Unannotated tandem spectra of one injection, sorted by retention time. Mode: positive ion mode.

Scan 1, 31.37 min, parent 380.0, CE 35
very strong (> 50 %): 312.0
strong (15–50 %): 310.0 / 311.0
medium (4–15 %): 313.1

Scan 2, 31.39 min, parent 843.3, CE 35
very strong (> 50 %): 287.1 / 433.0
weak (≤ 4 %): 595.0 / 833.0

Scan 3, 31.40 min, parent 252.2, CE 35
very strong (> 50 %): 207.1
medium (4–15 %): 175.1 / 208.1 / 211.0
weak (≤ 4 %): 195.2

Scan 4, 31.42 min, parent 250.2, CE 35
very strong (> 50 %): 173.0
strong (15–50 %): 115.0
medium (4–15 %): 101.1 / 117.0 / 174.0 / 174.9 / 231.0

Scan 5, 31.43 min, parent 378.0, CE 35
very strong (> 50 %): 310.0
strong (15–50 %): 309.2 / 311.0
medium (4–15 %): 308.0

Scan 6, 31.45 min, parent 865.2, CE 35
very strong (> 50 %): 719.1
strong (15–50 %): 433.2 / 720.2
medium (4–15 %): 717.2
weak (≤ 4 %): 434.3 / 721.2

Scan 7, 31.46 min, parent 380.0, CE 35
very strong (> 50 %): 311.9
strong (15–50 %): 309.9 / 311.0
medium (4–15 %): 312.9

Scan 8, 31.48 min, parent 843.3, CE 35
very strong (> 50 %): 287.2 / 432.9
weak (≤ 4 %): 594.9

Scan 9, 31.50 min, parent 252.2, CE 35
very strong (> 50 %): 207.1
medium (4–15 %): 175.1 / 208.1
weak (≤ 4 %): 174.1 / 197.0 / 211.0

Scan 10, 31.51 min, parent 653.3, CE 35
very strong (> 50 %): 493.8 / 494.9 / 634.2 / 635.1
strong (15–50 %): 209.1 / 227.0 / 228.2 / 572.5 / 573.6 / 607.1 / 625.4 / 633.6 / 636.2 / 638.7

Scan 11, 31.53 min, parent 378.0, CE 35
very strong (> 50 %): 309.9
strong (15–50 %): 309.1
medium (4–15 %): 308.0 / 310.9

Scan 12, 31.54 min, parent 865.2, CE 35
very strong (> 50 %): 719.2
strong (15–50 %): 433.2 / 717.1 / 720.2
medium (4–15 %): 431.2 / 718.3
weak (≤ 4 %): 434.3 / 721.3

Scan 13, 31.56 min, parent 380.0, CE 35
very strong (> 50 %): 312.0
strong (15–50 %): 310.0 / 311.0
medium (4–15 %): 312.9

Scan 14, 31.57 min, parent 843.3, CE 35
very strong (> 50 %): 287.1 / 433.0
medium (4–15 %): 288.1 / 434.1 / 595.0

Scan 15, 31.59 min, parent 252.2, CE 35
very strong (> 50 %): 207.1
medium (4–15 %): 175.1 / 208.1 / 211.0
weak (≤ 4 %): 173.0

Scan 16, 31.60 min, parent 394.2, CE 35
very strong (> 50 %): 262.1 / 289.9 / 311.8 / 352.9 / 375.1 / 376.2
strong (15–50 %): 229.1 / 253.3 / 297.7 / 312.9 / 314.2 / 351.2 / 351.9 / 385.4

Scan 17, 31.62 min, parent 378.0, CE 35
very strong (> 50 %): 310.0
strong (15–50 %): 309.2
medium (4–15 %): 308.0 / 311.0

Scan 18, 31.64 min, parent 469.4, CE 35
very strong (> 50 %): 311.1
medium (4–15 %): 235.3 / 289.1 / 307.1 / 309.9 / 312.1 / 448.8 / 450.0 / 451.2
weak (≤ 4 %): 329.1 / 425.1 / 427.1 / 452.2

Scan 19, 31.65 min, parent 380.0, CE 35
very strong (> 50 %): 312.0
strong (15–50 %): 310.0 / 311.0
medium (4–15 %): 313.1

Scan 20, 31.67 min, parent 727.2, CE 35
very strong (> 50 %): 433.1
strong (15–50 %): 287.1 / 419.1 / 565.0 / 581.0
medium (4–15 %): 383.1 / 529.2 / 547.0
weak (≤ 4 %): 401.1 / 461.0 / 511.2 / 709.0

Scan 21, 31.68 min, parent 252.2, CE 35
very strong (> 50 %): 207.0
medium (4–15 %): 175.0 / 208.0 / 211.1
weak (≤ 4 %): 172.9 / 174.2

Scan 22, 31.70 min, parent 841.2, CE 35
very strong (> 50 %): 287.1 / 433.0

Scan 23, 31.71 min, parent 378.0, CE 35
very strong (> 50 %): 309.9
strong (15–50 %): 309.1
medium (4–15 %): 307.9 / 310.9

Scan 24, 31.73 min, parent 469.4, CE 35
very strong (> 50 %): 311.1 / 452.2
strong (15–50 %): 235.2 / 307.1 / 312.2 / 448.5 / 449.1 / 450.1 / 451.4 / 453.3
medium (4–15 %): 289.2 / 395.2 / 423.0 / 439.9

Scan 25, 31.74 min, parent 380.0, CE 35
very strong (> 50 %): 312.0
strong (15–50 %): 310.0 / 311.0
medium (4–15 %): 313.0

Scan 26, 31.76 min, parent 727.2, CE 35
very strong (> 50 %): 433.0
strong (15–50 %): 287.1 / 419.0 / 564.9 / 581.0
medium (4–15 %): 383.3 / 547.1
weak (≤ 4 %): 401.1 / 511.1 / 529.0

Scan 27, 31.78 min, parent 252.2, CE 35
very strong (> 50 %): 207.1
medium (4–15 %): 175.1 / 208.1 / 210.9
weak (≤ 4 %): 195.1

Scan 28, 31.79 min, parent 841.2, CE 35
very strong (> 50 %): 287.1 / 433.0
weak (≤ 4 %): 765.4

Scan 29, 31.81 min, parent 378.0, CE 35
very strong (> 50 %): 309.9
strong (15–50 %): 309.1
medium (4–15 %): 311.0
weak (≤ 4 %): 308.0

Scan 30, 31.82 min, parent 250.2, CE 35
very strong (> 50 %): 173.0
strong (15–50 %): 115.0
medium (4–15 %): 101.0 / 117.1 / 174.1 / 175.1
weak (≤ 4 %): 231.1

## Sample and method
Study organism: Lotus japonicus
Acquired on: LTQ-FT (Thermo Fisher Scientific)
This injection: ecotype: B-129; tissue: leaf; organism: Lotus japonicus
Dataset: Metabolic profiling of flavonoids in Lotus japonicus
